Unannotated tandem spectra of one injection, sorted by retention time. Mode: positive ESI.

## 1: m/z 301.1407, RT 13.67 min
240.239	33
241.133	23
243.283	26
244.994	68
255.220	19
258.999	14
265.020	24
272.249	23
283.265	100
284.221	15

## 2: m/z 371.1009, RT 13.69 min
133.086	4
135.117	3
149.045	8
161.132	3
266.999	99
268.978	4
281.051	14
285.009	99
339.041	3
355.070	100

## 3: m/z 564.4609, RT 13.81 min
265.185	8
270.330	100
508.415	22
546.479	14

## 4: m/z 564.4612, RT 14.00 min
265.174	7
270.278	90
507.449	11
508.396	100
536.469	4
546.467	21
564.456	84

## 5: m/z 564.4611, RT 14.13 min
265.161	8
270.270	100
507.416	12
508.417	100
536.462	5
546.434	22

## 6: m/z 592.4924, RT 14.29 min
299.285	23
321.244	54
322.216	4
574.517	100
575.463	18

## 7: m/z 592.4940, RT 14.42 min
298.300	57
299.374	3
321.208	10
574.488	22
575.396	3
592.487	100

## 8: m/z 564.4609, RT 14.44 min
221.128	3
265.156	13
270.271	100
508.416	25
546.494	19

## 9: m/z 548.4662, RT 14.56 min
219.178	19
270.272	100
305.213	8
492.384	9
530.369	6

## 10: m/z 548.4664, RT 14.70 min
219.180	19
270.302	100
305.208	9
492.443	9
530.465	6

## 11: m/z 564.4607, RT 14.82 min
237.117	4
265.218	13
270.277	100
423.231	3
507.381	10
508.400	90
536.554	6
546.463	27
547.348	14
564.464	77

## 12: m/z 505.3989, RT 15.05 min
373.165	20
447.217	31
449.277	15
463.221	20
469.247	24
486.584	40
487.550	100
496.819	69
497.459	42
498.113	15

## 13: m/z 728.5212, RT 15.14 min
184.018	100
711.542	5

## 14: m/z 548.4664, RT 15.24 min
219.175	11
270.279	27
305.211	3
548.468	100

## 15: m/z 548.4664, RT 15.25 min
219.182	27
270.249	100
270.963	4
305.198	12
492.413	9
548.473	62

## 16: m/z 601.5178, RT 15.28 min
149.079	20
163.139	19
175.119	16
247.296	19
263.242	72
265.216	100
319.274	87
321.285	24
345.294	20
527.520	32

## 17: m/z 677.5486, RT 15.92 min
184.073	100
185.077	28
186.078	12

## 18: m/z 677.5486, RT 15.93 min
184.015	100
185.072	28
186.025	13
659.556	12

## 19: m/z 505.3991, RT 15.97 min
423.059	10
429.291	10
445.106	26
447.292	22
461.109	10
463.283	12
487.485	57
496.848	100
497.488	18
505.397	66

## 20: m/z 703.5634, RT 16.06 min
184.045	100
184.988	18
684.483	14
685.538	3

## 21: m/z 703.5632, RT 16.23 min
184.019	100
184.997	19
684.504	14
685.529	4

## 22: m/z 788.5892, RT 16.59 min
183.971	27
450.360	7
502.301	8
605.471	13
677.400	6
729.450	16
730.613	100
752.464	9
753.589	10
771.707	12

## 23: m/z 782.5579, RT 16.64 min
184.019	100
185.025	25
186.036	10

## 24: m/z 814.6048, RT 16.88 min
170.930	4
184.073	100
232.165	5
317.218	6
475.372	4
555.395	4
622.740	5
631.469	21
814.593	13

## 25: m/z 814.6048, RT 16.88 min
184.059	6
631.429	11
755.430	55
756.638	100
782.622	4
796.770	5

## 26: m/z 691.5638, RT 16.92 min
125.000	4
184.073	100
185.077	25
186.078	10

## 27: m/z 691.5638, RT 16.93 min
184.041	100
184.994	20
672.531	13
673.620	4

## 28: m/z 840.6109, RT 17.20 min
184.007	29
524.380	11
603.543	6
627.607	9
657.457	12
780.498	15
781.538	100
782.536	62
802.549	75
803.565	9

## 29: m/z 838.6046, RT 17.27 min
524.360	5
653.481	12
655.428	3
775.551	4
778.489	30
779.557	13
780.508	100
802.545	9
803.493	4
838.612	6

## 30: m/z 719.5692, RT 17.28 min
184.029	100
595.504	14
701.611	20

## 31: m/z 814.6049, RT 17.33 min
125.000	3
184.073	100
502.329	17
503.333	7
504.338	4
524.313	8
525.315	4
631.532	4
673.511	3

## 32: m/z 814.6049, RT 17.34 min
183.993	47
502.322	54
504.277	33
672.815	43
673.725	100
754.831	33
755.539	74
756.563	97
796.645	35
814.601	78

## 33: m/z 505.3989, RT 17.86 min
355.257	10
411.405	10
444.717	21
445.435	18
446.340	14
447.300	12
459.530	13
486.660	15
487.448	69
496.795	100

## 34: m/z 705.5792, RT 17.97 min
184.033	100
185.030	19
686.546	14
687.574	3

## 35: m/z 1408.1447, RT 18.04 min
98.984	3
125.000	11
184.073	100
185.077	10

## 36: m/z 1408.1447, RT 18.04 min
703.798	100
704.596	73
705.470	19
706.480	3
717.585	3
718.591	3
886.765	47
887.639	62
888.556	17
889.553	3

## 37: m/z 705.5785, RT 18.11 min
184.040	100
185.008	19
686.517	13
687.537	3

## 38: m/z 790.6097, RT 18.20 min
184.039	100
526.404	5
610.608	16
628.621	5
649.530	8
732.604	24

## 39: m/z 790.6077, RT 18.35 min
184.048	100
524.408	10
649.611	4
731.511	5
732.553	23

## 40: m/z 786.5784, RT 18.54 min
184.047	100
185.027	44
186.038	40
187.076	10
645.507	16
743.491	22

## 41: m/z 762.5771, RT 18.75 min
125.000	4
184.073	100
185.077	38
186.077	33
187.081	6

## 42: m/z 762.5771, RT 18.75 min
184.032	100
184.999	47
186.019	36
187.096	6

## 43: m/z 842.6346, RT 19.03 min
146.982	19
184.073	100
637.516	12
659.500	51
783.493	7

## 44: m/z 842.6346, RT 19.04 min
184.055	5
659.534	13
783.547	100
784.632	72

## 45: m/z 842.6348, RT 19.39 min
184.094	9
659.592	3
781.682	4
782.538	30
783.572	53
784.635	100

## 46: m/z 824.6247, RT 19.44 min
183.984	66
462.268	4
544.330	6
641.531	8
764.845	19
765.455	100
766.619	90
807.573	4

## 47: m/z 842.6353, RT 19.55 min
184.121	13
458.282	14
659.379	7
701.522	4
782.447	7
783.500	35
784.560	100
810.565	8

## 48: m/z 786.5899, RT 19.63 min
184.015	100
185.013	24
186.088	10
743.574	4

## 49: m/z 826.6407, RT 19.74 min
184.036	93
462.222	12
464.396	9
643.560	12
766.808	8
767.507	100
768.602	86
794.525	6
796.289	8
808.691	22

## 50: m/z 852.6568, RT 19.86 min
184.150	20
464.402	12
669.526	11
711.172	10
792.635	24
793.600	53
794.641	100
816.633	16
817.469	9
823.065	14

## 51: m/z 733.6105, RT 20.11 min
184.052	100
185.063	18
186.082	3
714.653	12
715.680	5

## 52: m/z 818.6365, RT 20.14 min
184.037	32
758.521	5
759.530	11
760.602	100

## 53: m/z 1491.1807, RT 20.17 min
731.571	54
732.556	3
745.577	3
760.551	83
761.525	5
774.538	9
943.597	100
944.538	7

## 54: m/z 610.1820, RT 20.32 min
147.066	8
149.045	12
221.084	35
266.999	16
281.051	25
285.009	16
299.062	10
355.070	100
400.984	17
415.037	10

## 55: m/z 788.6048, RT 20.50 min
184.016	100
185.046	25
186.071	11

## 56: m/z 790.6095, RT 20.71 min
125.000	4
184.073	100
185.077	43
186.078	43
187.081	9

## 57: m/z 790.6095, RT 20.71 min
184.039	100
185.049	47
186.056	54
187.041	13

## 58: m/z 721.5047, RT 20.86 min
184.171	32
185.107	7
280.340	23
580.985	9
581.786	7
607.493	8
663.530	100
678.441	6
705.536	12
713.172	6

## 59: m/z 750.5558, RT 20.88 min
146.982	9
184.073	100
185.077	19
186.076	7
307.123	6
347.362	5
387.288	9
551.311	6
569.966	6
610.119	6

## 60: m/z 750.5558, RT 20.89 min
184.132	89
364.246	68
387.393	37
390.259	77
392.357	100
625.530	39
626.529	46
663.560	39
664.588	31
732.623	48

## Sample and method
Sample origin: Homo sapiens
This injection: material: plasma; method: LC-MS positive mode, Orbitrap Velos, CSH column; extract: modified Folch chloroform/methanol
Study: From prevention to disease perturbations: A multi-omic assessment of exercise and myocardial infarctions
